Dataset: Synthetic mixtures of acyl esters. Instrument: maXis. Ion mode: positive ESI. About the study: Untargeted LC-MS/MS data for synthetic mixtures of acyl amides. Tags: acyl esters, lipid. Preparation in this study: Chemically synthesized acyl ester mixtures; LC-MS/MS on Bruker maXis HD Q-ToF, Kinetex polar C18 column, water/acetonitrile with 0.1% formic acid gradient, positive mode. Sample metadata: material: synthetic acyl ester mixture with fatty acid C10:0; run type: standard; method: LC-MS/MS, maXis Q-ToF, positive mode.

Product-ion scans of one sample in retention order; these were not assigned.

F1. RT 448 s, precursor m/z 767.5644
```text
    mz 181.085 abund 208
    mz 393.293 abund 249
    mz 593.399 abund 230
    mz 595.416 abund 4153
    mz 596.422 abund 1387
    mz 597.422 abund 216
    mz 764.540 abund 165
    mz 765.394 abund 277
    mz 765.527 abund 746
    mz 767.564 abund 10000
```

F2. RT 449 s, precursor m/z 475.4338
```text
    mz 179.067 abund 389
    mz 181.086 abund 430
    mz 223.098 abund 353
    mz 261.237 abund 516
    mz 293.129 abund 344
    mz 433.388 abund 1204
    mz 473.347 abund 10000
    mz 475.434 abund 919
```

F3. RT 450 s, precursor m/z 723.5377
```text
    mz 537.370 abund 118
    mz 551.391 abund 4358
    mz 552.396 abund 1094
    mz 553.397 abund 265
    mz 554.400 abund 112
    mz 721.510 abund 339
    mz 723.538 abund 10000
```

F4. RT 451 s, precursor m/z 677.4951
```text
    mz 309.205 abund 544
    mz 363.251 abund 1283
    mz 391.283 abund 1517
    mz 413.347 abund 657
    mz 465.309 abund 512
    mz 505.347 abund 765
    mz 509.382 abund 1163
    mz 677.486 abund 10000
```

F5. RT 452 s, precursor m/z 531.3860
```text
    mz 201.164 abund 542
    mz 223.099 abund 195
    mz 356.291 abund 225
    mz 529.375 abund 299
    mz 531.385 abund 10000
```

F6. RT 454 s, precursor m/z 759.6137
```text
    mz 213.163 abund 333
    mz 227.143 abund 300
    mz 245.154 abund 1500
    mz 319.242 abund 553
    mz 337.252 abund 1671
    mz 338.257 abund 535
    mz 355.262 abund 2688
    mz 356.266 abund 525
    mz 397.310 abund 10000
    mz 398.315 abund 2177
```

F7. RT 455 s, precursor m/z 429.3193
```text
    mz 179.102 abund 658
    mz 237.109 abund 594
    mz 255.122 abund 444
    mz 427.234 abund 583
    mz 427.299 abund 681
    mz 429.318 abund 10000
```

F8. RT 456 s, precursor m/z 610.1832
```text
    mz 149.044 abund 1915
    mz 167.056 abund 1864
    mz 221.085 abund 1981
    mz 239.094 abund 4036
    mz 266.999 abund 1708
    mz 285.009 abund 5229
    mz 299.062 abund 4478
    mz 355.070 abund 10000
    mz 356.070 abund 2808
    mz 357.067 abund 2062
```

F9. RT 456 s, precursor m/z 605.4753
```text
    mz 239.097 abund 436
    mz 285.012 abund 323
    mz 299.061 abund 391
    mz 337.234 abund 462
    mz 351.251 abund 978
    mz 355.069 abund 933
    mz 393.301 abund 577
    mz 407.312 abund 529
    mz 433.329 abund 759
    mz 605.476 abund 10000
```

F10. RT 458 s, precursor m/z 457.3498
```text
    mz 179.070 abund 628
    mz 181.087 abund 389
    mz 237.109 abund 380
    mz 457.351 abund 10000
```

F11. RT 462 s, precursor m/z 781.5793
```text
    mz 223.093 abund 424
    mz 255.120 abund 373
    mz 307.193 abund 394
    mz 609.431 abund 5142
    mz 610.437 abund 1512
    mz 778.539 abund 428
    mz 781.581 abund 10000
```

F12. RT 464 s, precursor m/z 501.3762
```text
    mz 181.081 abund 486
    mz 237.110 abund 329
    mz 239.115 abund 329
    mz 255.130 abund 325
    mz 293.136 abund 325
    mz 295.144 abund 321
    mz 501.377 abund 10000
```

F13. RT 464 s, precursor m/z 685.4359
```text
    mz 685.436 abund 10000
    mz 685.594 abund 60
```

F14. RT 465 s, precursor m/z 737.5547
```text
    mz 495.262 abund 247
    mz 551.331 abund 378
    mz 565.408 abund 4675
    mz 566.413 abund 1300
    mz 567.408 abund 299
    mz 568.409 abund 111
    mz 607.387 abund 311
    mz 663.451 abund 253
    mz 735.540 abund 96
    mz 737.554 abund 10000
```

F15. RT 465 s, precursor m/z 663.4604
```text
    mz 383.140 abund 681
    mz 439.205 abund 2686
    mz 440.209 abund 638
    mz 495.266 abund 10000
    mz 496.271 abund 3079
    mz 551.329 abund 7100
    mz 552.335 abund 2306
    mz 607.391 abund 3669
    mz 608.392 abund 1299
    mz 663.463 abund 3215
```

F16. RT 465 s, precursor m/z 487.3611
```text
    mz 211.100 abund 181
    mz 254.109 abund 192
    mz 255.119 abund 197
    mz 305.160 abund 230
    mz 449.363 abund 276
    mz 485.260 abund 183
    mz 485.350 abund 185
    mz 487.362 abund 10000
```

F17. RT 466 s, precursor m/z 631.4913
```text
    mz 181.086 abund 174
    mz 195.099 abund 193
    mz 309.204 abund 6338
    mz 310.209 abund 1127
    mz 337.237 abund 834
    mz 345.281 abund 247
    mz 459.344 abund 606
    mz 589.446 abund 233
    mz 629.509 abund 242
    mz 631.493 abund 10000
```

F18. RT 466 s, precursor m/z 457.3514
```text
    mz 163.074 abund 406
    mz 181.083 abund 439
    mz 209.078 abund 385
    mz 267.118 abund 339
    mz 457.349 abund 10000
```

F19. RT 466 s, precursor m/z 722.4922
```text
    mz 495.267 abund 5625
    mz 496.267 abund 1619
    mz 551.329 abund 6509
    mz 552.333 abund 2107
    mz 607.392 abund 5137
    mz 608.394 abund 1957
    mz 663.454 abund 3445
    mz 664.456 abund 1445
    mz 685.436 abund 10000
    mz 686.437 abund 2025
```

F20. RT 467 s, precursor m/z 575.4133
```text
    mz 179.109 abund 191
    mz 195.137 abund 203
    mz 237.113 abund 248
    mz 267.189 abund 194
    mz 329.169 abund 210
    mz 421.328 abund 1483
    mz 422.333 abund 199
    mz 573.387 abund 286
    mz 575.413 abund 10000
```

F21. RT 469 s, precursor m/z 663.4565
```text
    mz 439.199 abund 1642
    mz 475.375 abund 1046
    mz 488.381 abund 1274
    mz 495.265 abund 4563
    mz 551.328 abund 2311
    mz 552.334 abund 1870
    mz 607.390 abund 2036
    mz 660.526 abund 5898
    mz 661.531 abund 1885
    mz 663.465 abund 10000
```

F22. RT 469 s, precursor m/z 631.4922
```text
    mz 267.122 abund 510
    mz 295.154 abund 423
    mz 329.160 abund 554
    mz 367.172 abund 391
    mz 459.345 abund 4963
    mz 460.346 abund 2025
    mz 629.312 abund 387
    mz 629.449 abund 399
    mz 629.544 abund 526
    mz 631.492 abund 10000
```

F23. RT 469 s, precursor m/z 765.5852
```text
    mz 351.177 abund 712
    mz 765.585 abund 10000
```

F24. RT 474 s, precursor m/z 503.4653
```text
    mz 197.173 abund 659
    mz 288.271 abund 826
    mz 289.272 abund 9302
    mz 290.276 abund 2739
    mz 330.315 abund 729
    mz 331.319 abund 10000
    mz 332.320 abund 2456
    mz 333.324 abund 403
    mz 501.376 abund 7144
    mz 503.465 abund 1461
```

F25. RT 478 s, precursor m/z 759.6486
```text
    mz 421.328 abund 568
    mz 422.349 abund 389
    mz 435.345 abund 898
    mz 436.349 abund 473
    mz 463.370 abund 1064
    mz 601.515 abund 1378
    mz 602.513 abund 401
    mz 756.609 abund 479
    mz 757.615 abund 638
    mz 759.648 abund 10000
```

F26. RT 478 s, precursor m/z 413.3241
```text
    mz 209.078 abund 412
    mz 211.098 abund 473
    mz 237.108 abund 588
    mz 413.325 abund 10000
```

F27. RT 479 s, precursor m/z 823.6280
```text
    mz 255.125 abund 122
    mz 311.148 abund 126
    mz 339.181 abund 110
    mz 345.174 abund 141
    mz 821.620 abund 232
    mz 823.627 abund 10000
```

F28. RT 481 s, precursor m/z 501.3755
```text
    mz 181.083 abund 577
    mz 195.099 abund 760
    mz 223.097 abund 277
    mz 239.123 abund 325
    mz 295.155 abund 729
    mz 463.374 abund 284
    mz 499.377 abund 394
    mz 501.377 abund 10000
```

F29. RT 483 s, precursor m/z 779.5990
```text
    mz 608.458 abund 50
    mz 777.589 abund 134
    mz 779.601 abund 10000
```

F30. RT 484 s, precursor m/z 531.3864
```text
    mz 181.082 abund 187
    mz 209.083 abund 244
    mz 271.113 abund 156
    mz 283.266 abund 218
    mz 529.241 abund 152
    mz 529.381 abund 325
    mz 531.387 abund 10000
```

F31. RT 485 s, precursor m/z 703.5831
```text
    mz 311.140 abund 73
    mz 329.158 abund 81
    mz 343.171 abund 78
    mz 379.316 abund 125
    mz 519.440 abund 568
    mz 520.443 abund 163
    mz 521.448 abund 102
    mz 701.562 abund 80
    mz 701.654 abund 122
    mz 703.584 abund 10000
```

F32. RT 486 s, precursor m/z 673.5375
```text
    mz 255.119 abund 399
    mz 295.152 abund 314
    mz 303.232 abund 518
    mz 329.161 abund 613
    mz 475.377 abund 3733
    mz 476.383 abund 1184
    mz 501.392 abund 1975
    mz 502.391 abund 748
    mz 671.598 abund 352
    mz 673.537 abund 10000
```

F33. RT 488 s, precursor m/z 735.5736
```text
    mz 159.138 abund 58
    mz 181.081 abund 58
    mz 195.096 abund 62
    mz 255.231 abund 50
    mz 265.250 abund 62
    mz 732.612 abund 93
    mz 733.565 abund 216
    mz 735.573 abund 10000
```

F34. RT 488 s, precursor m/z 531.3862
```text
    mz 193.085 abund 152
    mz 195.132 abund 259
    mz 267.116 abund 155
    mz 283.263 abund 178
    mz 349.167 abund 152
    mz 361.308 abund 1960
    mz 362.311 abund 152
    mz 529.375 abund 319
    mz 529.457 abund 193
    mz 531.385 abund 10000
```

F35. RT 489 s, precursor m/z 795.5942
```text
    mz 223.096 abund 60
    mz 397.257 abund 61
    mz 793.369 abund 67
    mz 795.595 abund 10000
```

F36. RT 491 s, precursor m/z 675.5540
```text
    mz 329.156 abund 273
    mz 673.562 abund 134
    mz 673.614 abund 185
    mz 675.554 abund 10000
```

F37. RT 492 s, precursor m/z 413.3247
```text
    mz 209.079 abund 501
    mz 223.095 abund 518
    mz 411.191 abund 484
    mz 411.234 abund 507
    mz 413.325 abund 10000
```

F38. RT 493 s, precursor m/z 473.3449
```text
    mz 471.327 abund 890
    mz 473.345 abund 10000
```

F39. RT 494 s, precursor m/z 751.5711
```text
    mz 221.115 abund 53
    mz 311.150 abund 56
    mz 471.340 abund 68
    mz 749.519 abund 66
    mz 751.569 abund 10000
```

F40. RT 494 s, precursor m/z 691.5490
```text
    mz 255.118 abund 226
    mz 329.159 abund 328
    mz 405.295 abund 326
    mz 620.490 abund 205
    mz 689.381 abund 446
    mz 689.559 abund 298
    mz 691.549 abund 10000
```

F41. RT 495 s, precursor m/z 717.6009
```text
    mz 181.084 abund 325
    mz 329.159 abund 261
    mz 391.285 abund 319
    mz 435.347 abund 367
    mz 449.355 abund 478
    mz 547.395 abund 370
    mz 559.471 abund 1060
    mz 560.480 abund 417
    mz 715.623 abund 474
    mz 717.602 abund 10000
```

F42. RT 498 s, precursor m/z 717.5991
```text
    mz 435.347 abund 318
    mz 449.359 abund 727
    mz 547.401 abund 393
    mz 559.474 abund 558
    mz 714.634 abund 374
    mz 717.602 abund 10000
```

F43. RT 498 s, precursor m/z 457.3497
```text
    mz 179.069 abund 548
    mz 181.081 abund 408
    mz 193.083 abund 404
    mz 207.095 abund 418
    mz 209.081 abund 581
    mz 283.116 abund 591
    mz 325.168 abund 471
    mz 457.352 abund 10000
```

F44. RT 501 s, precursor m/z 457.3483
```text
    mz 181.086 abund 472
    mz 197.079 abund 452
    mz 239.087 abund 350
    mz 269.141 abund 476
    mz 455.330 abund 325
    mz 457.350 abund 10000
```

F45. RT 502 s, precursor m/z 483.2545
```text
    mz 163.072 abund 6035
    mz 179.107 abund 9609
    mz 195.099 abund 7764
    mz 197.074 abund 6870
    mz 237.114 abund 7764
    mz 255.120 abund 10000
    mz 265.112 abund 6426
    mz 295.154 abund 8604
    mz 351.175 abund 7148
    mz 480.454 abund 6758
```

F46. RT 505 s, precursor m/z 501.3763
```text
    mz 179.107 abund 449
    mz 181.079 abund 387
    mz 255.127 abund 408
    mz 369.190 abund 392
    mz 501.375 abund 10000
```

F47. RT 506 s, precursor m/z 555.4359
```text
    mz 181.080 abund 734
    mz 209.078 abund 359
    mz 217.118 abund 10000
    mz 218.119 abund 1031
    mz 383.289 abund 911
    mz 384.293 abund 448
    mz 384.331 abund 452
    mz 552.633 abund 1869
    mz 553.287 abund 390
    mz 555.435 abund 8931
```

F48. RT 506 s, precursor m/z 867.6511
```text
    mz 267.117 abund 512
    mz 695.512 abund 2695
    mz 696.505 abund 850
    mz 865.626 abund 464
    mz 867.655 abund 10000
```

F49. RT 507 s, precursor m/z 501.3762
```text
    mz 179.074 abund 316
    mz 181.085 abund 541
    mz 193.079 abund 278
    mz 195.100 abund 316
    mz 223.097 abund 320
    mz 255.119 abund 327
    mz 501.375 abund 10000
```

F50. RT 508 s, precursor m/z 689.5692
```text
    mz 182.096 abund 125
    mz 197.078 abund 235
    mz 251.128 abund 129
    mz 295.140 abund 129
    mz 686.440 abund 243
    mz 686.571 abund 189
    mz 687.346 abund 173
    mz 687.478 abund 160
    mz 687.595 abund 212
    mz 689.569 abund 10000
```

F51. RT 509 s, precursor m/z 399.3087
```text
    mz 209.075 abund 558
    mz 217.103 abund 363
    mz 251.088 abund 404
    mz 397.288 abund 413
    mz 399.306 abund 10000
```

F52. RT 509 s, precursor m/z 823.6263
```text
    mz 209.079 abund 78
    mz 263.127 abund 84
    mz 651.481 abund 2527
    mz 652.484 abund 938
    mz 653.491 abund 183
    mz 654.506 abund 105
    mz 823.626 abund 10000
```

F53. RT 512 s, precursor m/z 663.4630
```text
    mz 287.136 abund 478
    mz 323.258 abund 431
    mz 489.395 abund 762
    mz 490.391 abund 421
    mz 495.262 abund 515
    mz 660.538 abund 872
    mz 661.376 abund 568
    mz 661.431 abund 583
    mz 661.572 abund 2559
    mz 663.464 abund 10000
```

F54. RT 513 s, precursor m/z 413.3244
```text
    mz 411.238 abund 527
    mz 413.324 abund 10000
```

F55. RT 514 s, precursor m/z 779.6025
```text
    mz 607.373 abund 67
    mz 607.454 abund 3081
    mz 608.455 abund 955
    mz 609.460 abund 166
    mz 620.521 abund 62
    mz 777.562 abund 74
    mz 777.664 abund 163
    mz 779.602 abund 10000
```

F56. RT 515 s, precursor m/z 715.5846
```text
    mz 181.087 abund 148
    mz 209.079 abund 158
    mz 235.098 abund 172
    mz 337.230 abund 180
    mz 435.344 abund 1963
    mz 436.353 abund 988
    mz 543.442 abund 698
    mz 544.453 abund 260
    mz 713.638 abund 199
    mz 715.587 abund 10000
```

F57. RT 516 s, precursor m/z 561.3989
```text
    mz 193.075 abund 400
    mz 559.388 abund 1053
    mz 559.474 abund 674
    mz 561.398 abund 10000
```

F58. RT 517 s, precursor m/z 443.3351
```text
    mz 179.069 abund 322
    mz 197.080 abund 224
    mz 237.114 abund 183
    mz 441.207 abund 269
    mz 441.328 abund 267
    mz 443.335 abund 10000
```

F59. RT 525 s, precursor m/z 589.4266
```text
    mz 177.087 abund 389
    mz 179.067 abund 367
    mz 197.079 abund 406
    mz 253.106 abund 358
    mz 295.155 abund 371
    mz 329.159 abund 406
    mz 587.406 abund 337
    mz 587.491 abund 441
    mz 589.429 abund 10000
```

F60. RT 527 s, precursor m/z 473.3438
```text
    mz 471.334 abund 311
    mz 473.343 abund 10000
```
